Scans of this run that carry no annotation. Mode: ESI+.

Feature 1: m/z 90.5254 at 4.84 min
88.0240 <1.00>, 88.5279 <0.30>, 90.5242 <0.26>, 79.0161 <0.24>, 80.6112 <0.14>

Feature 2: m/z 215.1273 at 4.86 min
105.0560 <1.00>, 215.1260 <0.82>, 97.9926 <0.77>, 169.0549 <0.62>, 99.0761 <0.57>, 151.9765 <0.55>, 121.9466 <0.47>, 143.9966 <0.46>, 186.0800 <0.44>, 130.9461 <0.38>

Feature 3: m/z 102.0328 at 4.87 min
88.0236 <1.00>, 79.0173 <0.29>, 100.0308 <0.25>, 97.0284 <0.19>, 91.0011 <0.10>, 89.0186 <0.08>, 100.0124 <0.08>, 84.9596 <0.06>

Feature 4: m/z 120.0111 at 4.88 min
109.0323 <1.00>, 120.0128 <0.40>, 79.0160 <0.39>, 97.0314 <0.38>, 107.0145 <0.37>, 96.0109 <0.35>, 84.9578 <0.19>, 101.9544 <0.18>

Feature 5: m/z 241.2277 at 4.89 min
241.2263 <1.00>, 217.9677 <0.75>, 198.2281 <0.53>, 202.0095 <0.49>, 144.0037 <0.42>, 200.9935 <0.42>, 188.9192 <0.40>, 177.9714 <0.38>, 187.1308 <0.37>, 187.0057 <0.36>

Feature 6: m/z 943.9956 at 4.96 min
943.9916 <1.00>, 709.3126 <0.48>, 432.4516 <0.45>, 263.1625 <0.44>, 524.7990 <0.44>, 493.7854 <0.42>, 756.2425 <0.42>, 126.0291 <0.36>, 155.0522 <0.34>, 778.3036 <0.33>

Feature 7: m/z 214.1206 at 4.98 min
125.9870 <1.00>, 112.1216 <0.84>, 160.0205 <0.84>, 194.9437 <0.79>, 172.0100 <0.74>, 162.0034 <0.71>, 196.1030 <0.53>, 149.9406 <0.51>, 130.9624 <0.31>, 197.9868 <0.07>

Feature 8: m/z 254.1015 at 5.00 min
172.0988 <1.00>, 87.0403 <0.43>, 194.0839 <0.39>, 213.0215 <0.36>, 176.1096 <0.36>, 173.1022 <0.34>, 134.9627 <0.33>, 254.1041 <0.31>, 239.1503 <0.30>, 195.0490 <0.29>

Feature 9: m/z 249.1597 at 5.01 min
136.0724 <1.00>, 212.0157 <0.64>, 135.8511 <0.62>, 166.9909 <0.54>, 186.0234 <0.54>, 204.0101 <0.50>, 207.0485 <0.47>, 239.0612 <0.47>, 191.1261 <0.37>, 132.9286 <0.35>

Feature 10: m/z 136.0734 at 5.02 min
136.0734 <1.00>, 124.0537 <0.23>, 119.0440 <0.11>

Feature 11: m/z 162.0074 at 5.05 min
138.9855 <1.00>, 139.9811 <0.88>, 151.0719 <0.63>, 127.0956 <0.48>, 129.0667 <0.42>, 162.0054 <0.42>, 143.9955 <0.39>, 137.9865 <0.37>, 84.9578 <0.30>, 119.9546 <0.21>

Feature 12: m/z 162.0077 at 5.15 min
153.9594 <1.00>, 144.0018 <0.90>, 147.0378 <0.85>, 155.0369 <0.78>, 139.9821 <0.74>, 149.9889 <0.71>, 122.0168 <0.64>, 138.1103 <0.62>, 142.9750 <0.61>, 162.0043 <0.60>

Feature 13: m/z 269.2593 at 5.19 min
269.2607 <1.00>, 186.1145 <0.19>, 194.0834 <0.15>, 247.1073 <0.12>, 151.1525 <0.12>, 234.9986 <0.11>, 149.0916 <0.11>, 172.0980 <0.10>, 176.9094 <0.10>, 213.0470 <0.10>

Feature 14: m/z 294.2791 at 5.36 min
294.2785 <1.00>, 161.1378 <0.18>, 265.2384 <0.15>, 95.0843 <0.15>, 107.0839 <0.14>, 212.1989 <0.14>, 182.1941 <0.14>, 279.1417 <0.12>, 250.1628 <0.12>, 254.0234 <0.12>

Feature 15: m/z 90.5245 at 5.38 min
88.0234 <1.00>, 79.0191 <0.62>, 77.9956 <0.30>, 88.0919 <0.19>

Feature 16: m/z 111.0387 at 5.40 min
88.0227 <1.00>, 79.0178 <0.44>, 90.0096 <0.44>, 97.0282 <0.42>, 106.0311 <0.37>, 99.0116 <0.36>, 109.0246 <0.30>, 111.0371 <0.26>, 99.0519 <0.24>, 98.8937 <0.24>

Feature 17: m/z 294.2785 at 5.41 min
294.2802 <1.00>, 284.8745 <0.52>, 247.2440 <0.48>, 218.8809 <0.44>, 277.2616 <0.44>, 209.1322 <0.39>, 266.2628 <0.39>, 207.0129 <0.38>, 145.0118 <0.38>, 232.9239 <0.34>

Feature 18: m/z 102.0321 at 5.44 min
88.0220 <1.00>, 79.0173 <0.63>, 97.0293 <0.46>, 89.0222 <0.20>, 100.0520 <0.15>, 83.0208 <0.10>, 84.9577 <0.09>, 91.0275 <0.07>

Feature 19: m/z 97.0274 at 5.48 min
97.0304 <1.00>, 88.0233 <0.69>, 93.9992 <0.36>, 90.0249 <0.07>

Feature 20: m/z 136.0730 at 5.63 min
136.0746 <1.00>, 113.0407 <0.18>, 97.9923 <0.17>, 128.9422 <0.16>, 95.0157 <0.14>

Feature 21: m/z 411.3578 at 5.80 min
411.3623 <1.00>, 350.3434 <0.63>, 377.3120 <0.60>, 246.9780 <0.51>, 111.1124 <0.47>, 376.3191 <0.46>, 330.9016 <0.45>, 145.0691 <0.43>, 307.1940 <0.42>, 371.0177 <0.41>

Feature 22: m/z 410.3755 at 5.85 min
410.3766 <1.00>, 376.3141 <0.51>, 338.3413 <0.49>, 293.9594 <0.44>, 377.3218 <0.39>, 304.8888 <0.38>, 350.3368 <0.38>, 283.2831 <0.35>, 242.8033 <0.35>, 360.2488 <0.35>

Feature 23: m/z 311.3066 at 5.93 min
311.3030 <1.00>, 294.7682 <0.22>, 97.0970 <0.21>, 155.0416 <0.19>, 91.0578 <0.19>, 141.0013 <0.18>, 242.9183 <0.18>, 243.9419 <0.17>, 294.2462 <0.16>, 295.1404 <0.16>

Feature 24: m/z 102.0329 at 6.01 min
88.0226 <1.00>, 97.0257 <0.84>, 84.9574 <0.45>, 90.0171 <0.27>, 79.0138 <0.26>, 79.0165 <0.16>, 88.1051 <0.08>, 92.0468 <0.07>

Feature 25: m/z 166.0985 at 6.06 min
166.0998 <1.00>, 124.0846 <0.77>, 125.9867 <0.53>, 84.9603 <0.50>, 106.0395 <0.41>, 162.0153 <0.40>, 107.0603 <0.35>, 140.0538 <0.29>, 143.9972 <0.28>, 141.9709 <0.12>

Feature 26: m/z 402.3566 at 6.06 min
402.3576 <1.00>, 283.2611 <0.89>, 284.2654 <0.56>, 312.9577 <0.38>, 359.0615 <0.37>, 283.1329 <0.34>, 133.0620 <0.30>, 370.6516 <0.30>, 159.0855 <0.29>, 285.2645 <0.27>

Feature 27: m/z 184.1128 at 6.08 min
184.1125 <1.00>, 162.0072 <0.53>, 168.0993 <0.53>, 84.9585 <0.49>, 182.1006 <0.39>, 125.9860 <0.37>, 144.0154 <0.33>, 160.9818 <0.32>, 140.0443 <0.30>, 143.9958 <0.30>

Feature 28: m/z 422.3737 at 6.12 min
422.3732 <1.00>, 376.3226 <0.39>, 350.3410 <0.29>, 351.3474 <0.24>, 321.3136 <0.21>, 393.3405 <0.19>, 256.9035 <0.19>, 314.2078 <0.17>, 244.0415 <0.17>, 297.9447 <0.16>

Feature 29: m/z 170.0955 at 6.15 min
170.0975 <1.00>, 97.9885 <0.44>, 111.0501 <0.40>, 95.0838 <0.38>, 145.9812 <0.33>, 151.9798 <0.33>, 135.1240 <0.32>

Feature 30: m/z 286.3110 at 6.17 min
286.3124 <1.00>, 268.2943 <0.12>, 239.0758 <0.07>, 270.2395 <0.07>, 236.2162 <0.06>, 189.0504 <0.06>, 218.1497 <0.05>, 248.1115 <0.05>, 265.0355 <0.05>, 119.0850 <0.05>

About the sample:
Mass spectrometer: maXis
Run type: blank
Method: C18 reversed-phase, positive mode, maXis
Dataset: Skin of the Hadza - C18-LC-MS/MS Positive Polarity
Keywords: food, honey, plants, environment
